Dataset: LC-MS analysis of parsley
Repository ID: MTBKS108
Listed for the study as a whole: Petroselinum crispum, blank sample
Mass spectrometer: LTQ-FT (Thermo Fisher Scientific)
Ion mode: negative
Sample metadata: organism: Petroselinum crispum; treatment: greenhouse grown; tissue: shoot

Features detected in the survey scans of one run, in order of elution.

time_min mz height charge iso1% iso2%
36.99 1169.4359 2.1e4 1 58 -
36.99 603.2238 2.0e4 - - -
36.99 505.1571 1.9e4 - - -
36.99 361.0702 1.8e4 - - -
37.03 759.2731 4.7e4 1 34 -
37.03 651.1605 3.7e4 1 23 -
37.03 650.0043 3.5e4 - - -
37.03 613.8941 2.7e4 - - -
37.03 480.4417 2.7e4 - - -
37.03 1031.3621 2.6e4 1 53 -
37.03 703.2460 2.5e4 1 38 27
37.03 690.6282 2.4e4 - - -
37.03 769.2196 2.3e4 1 35 -
37.03 443.1564 2.2e4 - - -
37.03 552.5060 2.1e4 - - -
37.03 442.0070 1.7e4 - - -
37.07 889.3357 8.3e4 1 46 -
37.07 563.2352 6.6e4 1 34 -
37.07 757.2568 5.5e4 1 39 -
37.07 533.1156 4.0e4 1 22 -
37.07 651.2124 3.9e4 - - -
37.07 791.2993 3.3e4 1 45 -
37.07 327.0977 2.7e4 - - -
37.07 526.2127 2.6e4 - - -
37.07 613.9045 2.5e4 - - -
37.07 130.2414 2.5e4 - - -
37.07 763.3038 2.4e4 1 36 -
37.07 325.0876 2.0e4 - - -
37.07 480.4558 1.9e4 - - -
37.07 311.0988 1.7e4 - - -
37.07 685.1991 1.7e4 - - -
37.11 789.3199 6.7e4 1 39 -
37.11 163.0399 5.9e4 - - -
37.11 977.2559 5.6e4 1 66 16
37.11 1303.8978 5.4e4 2 177 -
37.11 831.2933 5.2e4 1 38 -
37.11 163.0405 4.1e4 - - -
37.11 581.5847 3.9e4 - - -
37.11 526.1969 3.7e4 - - -
37.11 1095.3576 3.7e4 1 41 -
37.11 1140.3462 3.5e4 2 138 -
37.11 667.2095 3.4e4 1 34 -
37.11 1135.4113 2.7e4 1 57 -
37.11 814.2450 2.3e4 2 89 -
37.11 736.6703 2.3e4 - - -
37.11 849.9990 1.9e4 - - -
37.11 1466.4473 1.9e4 2 145 -
37.14 647.2199 8.1e4 1 30 -
37.14 775.2673 4.8e4 1 41 22
37.14 581.5940 3.5e4 - - -
37.14 526.2044 3.3e4 - - -
37.14 650.0151 3.2e4 - - -
37.14 673.1756 2.4e4 - - -
37.14 997.3569 2.3e4 1 63 -
37.14 480.4482 2.3e4 - - -
37.14 721.2559 2.2e4 - - -
37.14 651.2187 1.9e4 - - -
37.18 1134.8270 3.0e4 - - -
37.18 773.2518 2.1e4 1 44 -
37.18 1039.4038 1.8e4 - - -
37.21 991.4036 7.9e4 1 45 14
37.21 713.3032 5.9e4 1 36 -
37.21 671.2561 4.4e4 1 45 -
37.21 808.2254 4.3e4 2 81 -
37.21 731.3135 3.9e4 1 49 -
37.21 971.2750 3.4e4 2 93 -
37.21 713.2304 2.9e4 1 27 -
37.21 659.2199 2.4e4 - - -
37.21 689.2667 1.9e4 1 43 -
37.24 665.2660 5.2e4 1 28 -
37.24 645.1751 4.2e4 - - -
37.24 771.2727 3.7e4 1 48 -
37.24 711.3087 3.4e4 1 35 -
37.24 1097.3001 2.5e4 1 50 26
37.24 1128.3088 1.9e4 2 110 -
37.24 1285.3394 1.9e4 2 137 -
37.24 665.3033 1.7e4 - - -
37.27 965.7592 5.4e4 - - -
37.27 433.2086 3.7e4 1 27 -
37.27 965.2220 2.8e4 - - -
37.31 933.2885 7.7e4 1 44 13
37.31 293.1245 6.3e4 1 12 -
37.31 802.2067 3.6e4 2 93 -
37.31 531.1838 2.8e4 1 24 -
37.31 1122.7913 2.7e4 - - -
37.31 702.1524 2.4e4 1 38 -
37.31 445.1721 2.3e4 - - -
37.31 579.1937 2.3e4 - - -
37.31 675.1336 1.9e4 - - -
37.34 1123.3721 7.6e4 1 56 -
37.34 1125.3418 6.8e4 1 49 19
37.34 339.1665 4.6e4 1 16 -
37.34 979.3296 3.9e4 1 38 -
37.34 639.1409 3.2e4 1 28 -
37.34 959.2382 2.9e4 2 89 -
37.38 497.1878 7.4e4 1 20 -
37.38 1147.3729 3.9e4 1 65 20
37.38 817.2041 2.8e4 1 31 -
37.41 857.1996 8.7e4 1 39 11
37.41 836.3696 4.3e4 1 38 -
